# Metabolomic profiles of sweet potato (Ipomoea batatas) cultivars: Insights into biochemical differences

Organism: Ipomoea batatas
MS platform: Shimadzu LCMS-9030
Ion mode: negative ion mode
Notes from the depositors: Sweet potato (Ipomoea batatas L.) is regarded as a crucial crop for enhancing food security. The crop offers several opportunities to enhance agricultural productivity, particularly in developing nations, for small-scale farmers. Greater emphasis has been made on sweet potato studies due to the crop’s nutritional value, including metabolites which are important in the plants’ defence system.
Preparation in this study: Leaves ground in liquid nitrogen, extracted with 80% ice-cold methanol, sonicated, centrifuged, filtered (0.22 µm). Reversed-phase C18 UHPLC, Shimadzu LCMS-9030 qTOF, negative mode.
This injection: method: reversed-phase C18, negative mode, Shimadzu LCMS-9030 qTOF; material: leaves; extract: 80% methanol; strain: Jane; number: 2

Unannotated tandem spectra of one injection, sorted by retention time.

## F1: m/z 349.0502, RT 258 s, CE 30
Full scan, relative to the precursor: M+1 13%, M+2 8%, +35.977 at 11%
m/z (Th)  RelativeIntensity
262.055  32
250.056  14
248.039  9
247.032  11
234.023  100
221.026  7
218.030  13
216.014  7
202.032  16
201.996  24
188.018  16
174.001  36
162.006  8

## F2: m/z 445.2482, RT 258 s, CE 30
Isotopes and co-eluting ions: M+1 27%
m/z (Th)  RelativeIntensity
330.233  100
211.154  52

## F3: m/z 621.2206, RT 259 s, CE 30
m/z (Th)  RelativeIntensity
577.265  100
577.228  38
535.258  5
535.217  5
373.259  5
180.034  2
179.034  18
162.027  4
161.098  2
161.024  100
135.043  6
133.029  6

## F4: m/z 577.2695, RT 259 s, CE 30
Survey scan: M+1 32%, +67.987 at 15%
m/z (Th)  RelativeIntensity
577.266  81
531.281  7
179.035  11
161.024  100
149.046  11
135.046  6
133.027  4
131.034  3

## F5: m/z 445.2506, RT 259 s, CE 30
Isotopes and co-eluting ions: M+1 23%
m/z (Th)  RelativeIntensity
330.235  100
211.152  95
210.151  64

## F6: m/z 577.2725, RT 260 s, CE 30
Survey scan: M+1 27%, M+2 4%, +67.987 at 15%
m/z (Th)  RelativeIntensity
577.266  65
531.282  4
179.036  8
161.024  100
149.047  8
135.047  5
133.027  3

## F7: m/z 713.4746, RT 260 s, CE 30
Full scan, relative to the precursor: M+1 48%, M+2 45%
m/z (Th)  RelativeIntensity
713.476  100
677.507  4
677.493  3
507.282  5
334.061  5

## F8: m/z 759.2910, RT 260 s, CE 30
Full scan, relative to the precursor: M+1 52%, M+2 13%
m/z (Th)  RelativeIntensity
715.301  19
683.275  100
651.247  21
639.282  46
607.258  44
592.229  32
560.206  52
547.238  22
546.187  31
516.216  11
456.197  10

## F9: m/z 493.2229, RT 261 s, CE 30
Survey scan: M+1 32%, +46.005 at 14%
m/z (Th)  RelativeIntensity
447.225  20
315.181  11
179.036  8
161.024  100
135.044  18
113.023  11
101.025  7

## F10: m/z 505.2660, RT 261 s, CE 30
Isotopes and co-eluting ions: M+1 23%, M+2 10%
m/z (Th)  RelativeIntensity
223.132  100

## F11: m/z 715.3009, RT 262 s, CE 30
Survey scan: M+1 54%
m/z (Th)  RelativeIntensity
715.294  28
683.272  100
651.245  32
639.281  24
607.259  52
592.232  36
560.204  87
547.234  18
546.189  53
545.178  14
516.213  30
456.195  14
400.167  15
193.051  76

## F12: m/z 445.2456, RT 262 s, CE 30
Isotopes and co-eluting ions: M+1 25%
m/z (Th)  RelativeIntensity
330.237  100

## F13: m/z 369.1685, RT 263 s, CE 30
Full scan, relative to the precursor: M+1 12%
m/z (Th)  RelativeIntensity
202.076  4
201.149  100
199.040  6
155.144  6

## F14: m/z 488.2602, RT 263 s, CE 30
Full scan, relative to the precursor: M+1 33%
m/z (Th)  RelativeIntensity
161.025  100

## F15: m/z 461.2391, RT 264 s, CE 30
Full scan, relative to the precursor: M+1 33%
m/z (Th)  RelativeIntensity
350.204  100

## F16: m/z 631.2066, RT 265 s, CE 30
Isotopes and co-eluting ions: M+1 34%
m/z (Th)  RelativeIntensity
631.206  100
469.175  43
451.170  9
389.218  95
295.121  18
215.164  18
173.045  45

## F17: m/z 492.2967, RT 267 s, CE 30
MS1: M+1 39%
m/z (Th)  RelativeIntensity
492.299  100
448.310  7
386.252  21
330.212  15
302.213  13
210.149  13
180.067  88

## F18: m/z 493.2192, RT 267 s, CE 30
m/z (Th)  RelativeIntensity
303.218  30
181.069  42
180.066  94
161.024  100
149.049  19
101.024  22

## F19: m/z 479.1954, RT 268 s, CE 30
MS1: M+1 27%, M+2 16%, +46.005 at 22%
m/z (Th)  RelativeIntensity
479.194  100
256.999  22
213.010  11
177.040  15

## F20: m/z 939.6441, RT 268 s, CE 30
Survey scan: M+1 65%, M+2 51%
m/z (Th)  RelativeIntensity
939.643  100

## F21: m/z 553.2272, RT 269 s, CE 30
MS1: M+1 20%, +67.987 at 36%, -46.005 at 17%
m/z (Th)  RelativeIntensity
127.001  100

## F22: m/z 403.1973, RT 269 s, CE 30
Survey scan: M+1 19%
m/z (Th)  RelativeIntensity
283.135  100

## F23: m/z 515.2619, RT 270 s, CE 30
m/z (Th)  RelativeIntensity
353.088  25
335.076  4
191.137  5
191.056  100
179.164  1
179.102  2
179.035  89
173.045  49
161.025  7
155.034  2
137.024  2
135.045  26

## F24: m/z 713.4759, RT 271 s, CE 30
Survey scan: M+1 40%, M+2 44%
m/z (Th)  RelativeIntensity
713.475  100
677.495  12
343.379  5

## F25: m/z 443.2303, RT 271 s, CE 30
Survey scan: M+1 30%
m/z (Th)  RelativeIntensity
177.065  100

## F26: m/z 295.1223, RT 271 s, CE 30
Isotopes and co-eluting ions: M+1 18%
m/z (Th)  RelativeIntensity
215.166  100

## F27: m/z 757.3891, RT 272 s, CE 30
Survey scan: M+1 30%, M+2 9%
m/z (Th)  RelativeIntensity
757.390  100
739.375  9
593.319  18
431.263  9

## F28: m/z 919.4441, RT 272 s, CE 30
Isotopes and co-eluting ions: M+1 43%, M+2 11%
m/z (Th)  RelativeIntensity
919.441  100
901.437  5

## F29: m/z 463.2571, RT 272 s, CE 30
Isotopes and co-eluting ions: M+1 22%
m/z (Th)  RelativeIntensity
377.213  100
225.440  45

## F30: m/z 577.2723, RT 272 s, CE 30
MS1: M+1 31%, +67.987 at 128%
m/z (Th)  RelativeIntensity
577.267  77
531.277  20
161.025  100

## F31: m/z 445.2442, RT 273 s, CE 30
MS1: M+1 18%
m/z (Th)  RelativeIntensity
278.612  100

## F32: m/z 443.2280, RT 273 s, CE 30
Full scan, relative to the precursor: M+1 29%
m/z (Th)  RelativeIntensity
167.110  100

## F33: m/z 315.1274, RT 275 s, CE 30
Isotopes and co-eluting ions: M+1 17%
m/z (Th)  RelativeIntensity
315.128  100

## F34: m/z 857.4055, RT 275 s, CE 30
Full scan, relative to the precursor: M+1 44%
m/z (Th)  RelativeIntensity
857.405  100

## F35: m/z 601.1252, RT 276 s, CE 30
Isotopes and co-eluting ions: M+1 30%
m/z (Th)  RelativeIntensity
395.099  30
353.090  27
233.067  100
191.058  30
179.035  25
173.045  37
161.024  34
135.045  17

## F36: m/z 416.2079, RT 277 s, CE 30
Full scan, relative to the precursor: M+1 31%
m/z (Th)  RelativeIntensity
164.071  100

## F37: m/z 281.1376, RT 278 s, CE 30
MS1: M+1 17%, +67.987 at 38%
m/z (Th)  RelativeIntensity
213.147  100
195.140  59
183.137  60
129.294  40

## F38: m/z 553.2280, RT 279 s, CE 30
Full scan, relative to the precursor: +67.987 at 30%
m/z (Th)  RelativeIntensity
127.002  100

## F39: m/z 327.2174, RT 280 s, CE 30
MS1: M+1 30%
m/z (Th)  RelativeIntensity
197.118  100

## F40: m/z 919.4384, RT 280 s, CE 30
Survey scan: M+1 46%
m/z (Th)  RelativeIntensity
919.445  100

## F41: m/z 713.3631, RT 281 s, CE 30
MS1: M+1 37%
m/z (Th)  RelativeIntensity
713.361  100
181.139  6

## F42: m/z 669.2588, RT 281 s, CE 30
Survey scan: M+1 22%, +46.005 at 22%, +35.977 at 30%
m/z (Th)  RelativeIntensity
601.266  43
549.345  8
243.027  33
201.017  100
161.023  16

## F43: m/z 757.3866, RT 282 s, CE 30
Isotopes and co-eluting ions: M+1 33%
m/z (Th)  RelativeIntensity
757.388  100
739.375  5
551.309  5
389.257  4

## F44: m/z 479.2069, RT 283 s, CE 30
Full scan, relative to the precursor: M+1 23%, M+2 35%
m/z (Th)  RelativeIntensity
311.183  14
293.176  35
267.197  100

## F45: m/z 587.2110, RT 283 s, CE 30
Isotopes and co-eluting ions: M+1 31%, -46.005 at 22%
m/z (Th)  RelativeIntensity
519.223  100
321.061  10
179.035  12
161.024  43

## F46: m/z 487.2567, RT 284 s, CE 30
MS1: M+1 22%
m/z (Th)  RelativeIntensity
161.022  100

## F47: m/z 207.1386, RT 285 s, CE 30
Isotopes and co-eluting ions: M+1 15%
m/z (Th)  RelativeIntensity
207.139  100

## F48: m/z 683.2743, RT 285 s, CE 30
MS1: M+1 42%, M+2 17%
m/z (Th)  RelativeIntensity
651.249  70
607.251  100
547.238  57
519.223  39
400.166  26
285.121  77

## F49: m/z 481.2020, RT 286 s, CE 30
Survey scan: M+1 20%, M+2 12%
m/z (Th)  RelativeIntensity
481.205  51
401.244  100
272.185  42
203.083  50

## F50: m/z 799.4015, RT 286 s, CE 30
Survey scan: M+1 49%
m/z (Th)  RelativeIntensity
799.399  100
593.310  7

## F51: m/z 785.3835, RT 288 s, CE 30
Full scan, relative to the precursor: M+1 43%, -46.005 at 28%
m/z (Th)  RelativeIntensity
739.376  76
593.318  100
431.265  31

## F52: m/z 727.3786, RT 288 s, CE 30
m/z (Th)  RelativeIntensity
727.379  100
709.361  11
651.251  34
607.256  39
591.222  12
563.312  15
285.122  15

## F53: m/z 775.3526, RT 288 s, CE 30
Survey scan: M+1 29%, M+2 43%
m/z (Th)  RelativeIntensity
739.376  84
593.321  100

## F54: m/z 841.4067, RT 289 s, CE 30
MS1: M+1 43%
m/z (Th)  RelativeIntensity
841.409  100
820.797  7
799.394  22
349.236  8

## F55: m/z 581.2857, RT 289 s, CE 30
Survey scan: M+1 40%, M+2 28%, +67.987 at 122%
m/z (Th)  RelativeIntensity
581.294  81
535.428  40
374.200  29
206.082  100
164.072  49

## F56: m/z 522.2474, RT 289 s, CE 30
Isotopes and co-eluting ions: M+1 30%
m/z (Th)  RelativeIntensity
393.883  11
325.201  100
293.177  75
249.188  62

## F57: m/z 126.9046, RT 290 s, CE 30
m/z (Th)  RelativeIntensity
126.905  100

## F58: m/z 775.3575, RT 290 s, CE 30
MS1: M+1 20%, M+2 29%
m/z (Th)  RelativeIntensity
775.355  43
739.379  70
593.319  100

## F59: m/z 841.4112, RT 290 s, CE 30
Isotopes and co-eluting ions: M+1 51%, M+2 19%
m/z (Th)  RelativeIntensity
841.411  100
799.394  9
739.370  5

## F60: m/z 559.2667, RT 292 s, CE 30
m/z (Th)  RelativeIntensity
559.259  68
161.024  100

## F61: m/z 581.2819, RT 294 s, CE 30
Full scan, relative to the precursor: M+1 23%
m/z (Th)  RelativeIntensity
581.287  70
206.081  100

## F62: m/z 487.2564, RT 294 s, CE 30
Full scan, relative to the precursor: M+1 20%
m/z (Th)  RelativeIntensity
237.414  100

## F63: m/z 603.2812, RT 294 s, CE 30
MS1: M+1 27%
m/z (Th)  RelativeIntensity
603.280  66
161.023  100

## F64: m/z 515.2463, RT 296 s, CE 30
m/z (Th)  RelativeIntensity
353.088  28
335.077  8
239.048  3
203.035  2
191.056  100
179.115  3
179.035  100
173.045  55
161.025  7
155.035  6
135.045  27

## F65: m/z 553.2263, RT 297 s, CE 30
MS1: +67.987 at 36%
m/z (Th)  RelativeIntensity
127.000  100

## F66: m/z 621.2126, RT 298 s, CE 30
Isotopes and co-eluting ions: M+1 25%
m/z (Th)  RelativeIntensity
126.999  100

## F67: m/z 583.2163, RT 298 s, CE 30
m/z (Th)  RelativeIntensity
375.072  100
143.035  52

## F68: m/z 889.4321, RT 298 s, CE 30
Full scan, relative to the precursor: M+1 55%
m/z (Th)  RelativeIntensity
889.432  100

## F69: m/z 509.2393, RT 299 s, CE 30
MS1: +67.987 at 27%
m/z (Th)  RelativeIntensity
120.480  100

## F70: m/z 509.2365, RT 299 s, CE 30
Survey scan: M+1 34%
m/z (Th)  RelativeIntensity
298.013  100

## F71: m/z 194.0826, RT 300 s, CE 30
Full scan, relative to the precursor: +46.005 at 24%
m/z (Th)  RelativeIntensity
134.032  100

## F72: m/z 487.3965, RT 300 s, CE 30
m/z (Th)  RelativeIntensity
418.759  73
113.028  100

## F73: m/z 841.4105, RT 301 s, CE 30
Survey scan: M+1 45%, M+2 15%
m/z (Th)  RelativeIntensity
841.412  100
799.392  10

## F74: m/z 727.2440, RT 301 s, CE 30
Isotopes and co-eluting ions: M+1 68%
m/z (Th)  RelativeIntensity
193.052  100

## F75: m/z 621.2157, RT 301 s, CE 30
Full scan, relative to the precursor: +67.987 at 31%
m/z (Th)  RelativeIntensity
467.226  79
179.059  43
127.000  100

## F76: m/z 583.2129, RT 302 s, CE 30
m/z (Th)  RelativeIntensity
375.070  100

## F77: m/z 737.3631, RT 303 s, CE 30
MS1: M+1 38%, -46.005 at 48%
m/z (Th)  RelativeIntensity
416.166  45
397.136  100
293.211  71
275.209  30

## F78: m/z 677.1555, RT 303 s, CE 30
m/z (Th)  RelativeIntensity
515.123  100
353.090  72

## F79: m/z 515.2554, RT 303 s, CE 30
m/z (Th)  RelativeIntensity
378.857  1
353.088  31
191.056  100
179.035  92
173.045  43
161.023  8
155.036  3
135.044  20

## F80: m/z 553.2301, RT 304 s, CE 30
m/z (Th)  RelativeIntensity
127.001  100

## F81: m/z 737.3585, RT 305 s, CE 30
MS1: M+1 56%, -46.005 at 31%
m/z (Th)  RelativeIntensity
415.146  37
397.138  66
293.211  100

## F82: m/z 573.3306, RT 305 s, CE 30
m/z (Th)  RelativeIntensity
467.300  100

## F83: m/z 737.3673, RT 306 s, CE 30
m/z (Th)  RelativeIntensity
415.149  29
397.138  83
360.273  22
293.213  100

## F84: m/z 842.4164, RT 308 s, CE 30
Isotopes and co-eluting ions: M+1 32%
m/z (Th)  RelativeIntensity
842.413  100

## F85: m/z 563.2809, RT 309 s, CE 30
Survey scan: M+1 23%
m/z (Th)  RelativeIntensity
563.278  67
462.103  99
164.072  100
161.024  50

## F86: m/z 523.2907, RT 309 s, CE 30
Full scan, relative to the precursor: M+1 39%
m/z (Th)  RelativeIntensity
523.295  43
449.254  35
431.244  100
161.023  39

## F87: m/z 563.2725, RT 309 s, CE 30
m/z (Th)  RelativeIntensity
206.080  42
164.071  100

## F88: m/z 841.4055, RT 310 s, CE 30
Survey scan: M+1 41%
m/z (Th)  RelativeIntensity
841.410  100
154.215  5

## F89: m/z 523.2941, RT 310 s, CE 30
m/z (Th)  RelativeIntensity
523.293  58
449.263  53
431.244  82
161.025  100

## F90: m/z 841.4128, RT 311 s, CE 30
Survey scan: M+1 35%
m/z (Th)  RelativeIntensity
841.409  100
733.664  11
188.892  11

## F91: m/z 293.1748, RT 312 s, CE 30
m/z (Th)  RelativeIntensity
220.146  100
